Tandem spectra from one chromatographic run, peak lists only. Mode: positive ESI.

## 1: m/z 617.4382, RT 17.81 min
92.100:7 104.107:3 146.981:3 292.083:3 305.172:4 305.980:38 307.186:21 347.223:3 363.211:7 449.416:4 598.265:4 617.437:100

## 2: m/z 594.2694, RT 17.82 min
69.071:4 81.070:3 91.058:4 99.081:4 105.034:22 123.044:4 149.023:2 191.106:100 192.110:12 221.117:44 222.120:6 285.009:3 355.070:3 369.133:6

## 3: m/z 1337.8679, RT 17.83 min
98.910:1 192.812:1 214.771:1 217.127:1 238.131:2 258.836:1 314.781:1 445.363:1 513.342:3 543.532:2 556.442:1 610.355:1 651.407:10 652.401:2 709.449:19 710.459:5 795.189:1 835.609:1 847.514:2 1181.778:2 1315.239:2 1337.866:100

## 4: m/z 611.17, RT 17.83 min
58.033:4 91.058:47 91.896:5 92.100:22 167.056:7 223.064:24 235.171:6 251.201:7 265.180:11 283.263:20 285.009:33 286.009:10 299.061:9 303.020:6 311.258:30 325.236:7 355.069:100 356.071:23 359.027:27 373.079:7 423.740:5 468.381:7 526.288:8

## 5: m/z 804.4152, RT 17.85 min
69.071:5 129.055:4 135.118:3 147.065:3 149.023:12 167.034:4 215.128:13 235.097:17 253.108:11 296.164:4 301.200:52 302.203:12 321.169:100 322.172:15 449.218:20 469.180:4 516.334:3 589.622:3 773.094:3

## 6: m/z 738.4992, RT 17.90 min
60.084:3 81.070:4 85.102:4 95.086:4 110.012:3 120.966:35 164.008:62 209.171:3 237.220:4 239.237:5 311.258:4 353.989:3 364.421:3 375.102:3 545.960:3 549.488:100 550.492:40 575.504:22 576.505:7 597.485:32 598.491:12 634.065:5 695.447:5

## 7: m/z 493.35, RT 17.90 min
72.082:3 76.076:3 85.029:10 104.952:3 168.078:12 170.058:10 181.084:11 184.073:18 325.272:24 339.289:74 353.304:10 435.314:5 490.282:3 493.348:100

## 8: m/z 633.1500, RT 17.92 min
73.047:5 91.058:27 93.055:6 167.056:6 169.053:3 223.064:12 224.064:8 225.061:15 226.062:5 285.009:5 286.009:6 287.006:13 288.006:6 289.004:5 299.059:5 300.059:5 301.059:14 302.060:7 303.058:5 355.070:9 356.069:12 357.067:47 358.068:31 359.065:38 360.026:3 360.067:8 361.025:17 362.025:8 363.023:10 373.096:5 374.095:3 375.076:5 377.077:4 433.085:4 493.388:6 633.149:100

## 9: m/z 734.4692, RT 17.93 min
53.068:5 92.099:10 167.980:11 185.990:8 299.686:8 309.671:7 478.227:15 508.346:8 734.470:100

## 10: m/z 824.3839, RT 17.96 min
69.071:12 149.023:54 150.026:3 167.034:9 217.085:5 235.096:44 236.099:3 253.107:9 303.158:3 321.169:100 322.173:16 469.186:8 555.257:9 556.264:2

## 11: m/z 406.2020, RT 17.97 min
119.061:2 195.092:4 212.118:100 213.121:13 313.145:7 406.202:25

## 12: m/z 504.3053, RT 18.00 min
72.081:2 92.100:8 95.086:3 120.966:30 168.079:3 176.062:2 195.003:5 239.295:2 327.288:42 328.292:5 349.268:2 429.239:19 431.092:2 446.069:2 447.247:100 448.250:27 461.264:3

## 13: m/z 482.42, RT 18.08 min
69.045:3 76.076:3 85.029:5 89.060:5 95.086:2 109.101:3 133.086:4 156.042:4 184.073:12 191.106:7 283.175:5 327.289:100 328.292:22 341.304:6 482.420:13

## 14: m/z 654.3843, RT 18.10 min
69.071:6 105.034:9 111.045:2 123.044:3 129.054:8 147.065:10 179.106:2 191.106:100 192.109:12 197.117:5 215.127:38 301.201:24 302.203:2 405.226:41 406.230:11 429.248:47 430.252:11

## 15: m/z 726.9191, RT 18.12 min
107.967:51 309.277:7 684.430:100 684.932:80 685.046:4 685.435:36 685.930:5

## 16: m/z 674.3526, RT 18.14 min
69.070:5 105.033:5 129.055:4 147.065:6 191.106:100 192.109:10 215.127:16 301.200:56 302.204:8 449.215:9

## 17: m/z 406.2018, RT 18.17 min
94.066:3 195.092:5 212.118:100 213.121:16 313.145:9 314.146:2 319.189:2 406.202:28

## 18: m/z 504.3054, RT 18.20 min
72.045:3 73.029:4 76.030:2 120.966:20 133.085:3 148.111:3 153.990:3 195.005:3 195.083:3 250.285:3 327.288:33 328.292:4 332.109:3 358.323:3 429.236:16 447.247:100 448.251:18

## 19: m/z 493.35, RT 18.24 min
69.070:3 85.029:5 97.101:4 158.136:3 159.193:3 181.083:12 184.074:6 229.193:3 237.110:3 325.273:12 339.289:38 353.304:83 493.350:100

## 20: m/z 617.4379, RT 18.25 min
92.100:14 170.141:5 305.980:21 306.174:6 307.188:20 363.218:6 475.338:5 617.438:100

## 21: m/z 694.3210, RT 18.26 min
69.071:8 105.034:11 105.091:3 123.045:3 149.023:49 150.027:4 191.106:100 192.110:10 217.085:5 235.096:34 236.099:4 321.169:42 322.174:7 425.195:23 426.199:4

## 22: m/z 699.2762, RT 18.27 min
69.070:1 92.100:2 100.963:1 105.033:4 123.044:1 149.023:2 167.033:1 191.106:14 192.110:1 235.096:1 308.052:1 321.167:2 419.799:1 465.188:2 613.201:2 661.812:1 692.544:1 699.276:100

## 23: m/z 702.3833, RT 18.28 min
50.902:12 92.099:30 106.136:12 149.023:100 191.107:76 252.183:14 328.406:13 376.322:13 378.963:14 405.228:75 512.743:16

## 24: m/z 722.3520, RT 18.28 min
69.071:6 92.107:4 105.034:6 149.023:61 150.027:4 191.106:100 192.109:5 212.008:4 215.869:3 235.097:27 266.758:4 300.370:4 321.170:30 425.194:29 617.806:4

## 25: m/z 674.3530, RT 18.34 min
59.041:3 69.071:6 74.000:3 130.906:3 149.023:100 150.027:4 191.107:70 192.110:4 215.128:5 235.096:36 246.854:4 301.201:7 311.116:3 405.227:99 406.230:31 510.024:4

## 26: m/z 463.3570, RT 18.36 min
74.097:6 89.060:11 92.106:14 115.075:6 124.906:6 158.964:6 165.104:7 179.016:6 324.337:6 355.073:6 368.229:7 448.454:6 451.538:6 463.357:100

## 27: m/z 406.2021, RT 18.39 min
94.066:3 195.091:3 212.118:100 213.121:12 313.144:8 406.201:25

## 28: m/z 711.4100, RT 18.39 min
120.966:14 164.008:39 542.445:1 549.487:19 571.469:42 637.341:1 669.447:18 711.407:100

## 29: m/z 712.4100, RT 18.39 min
120.966:33 145.997:2 164.008:100 203.057:2 318.045:2 549.488:38 550.489:19 571.469:60 571.552:3 572.473:30 589.485:2 627.332:2 666.951:2 669.444:26 670.450:15 712.403:86

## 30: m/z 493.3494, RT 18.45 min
57.987:3 58.066:4 71.086:3 75.874:3 92.106:7 181.083:22 184.073:7 237.110:5 313.274:5 339.291:12 353.304:66 376.202:4 493.351:100

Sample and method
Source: Theonella swinhoei
MS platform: Q Exactive
Preparation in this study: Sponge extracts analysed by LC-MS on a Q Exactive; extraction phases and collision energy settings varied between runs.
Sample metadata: material: sponge tissue
Project: Theonella swinhoei (white chemotype)
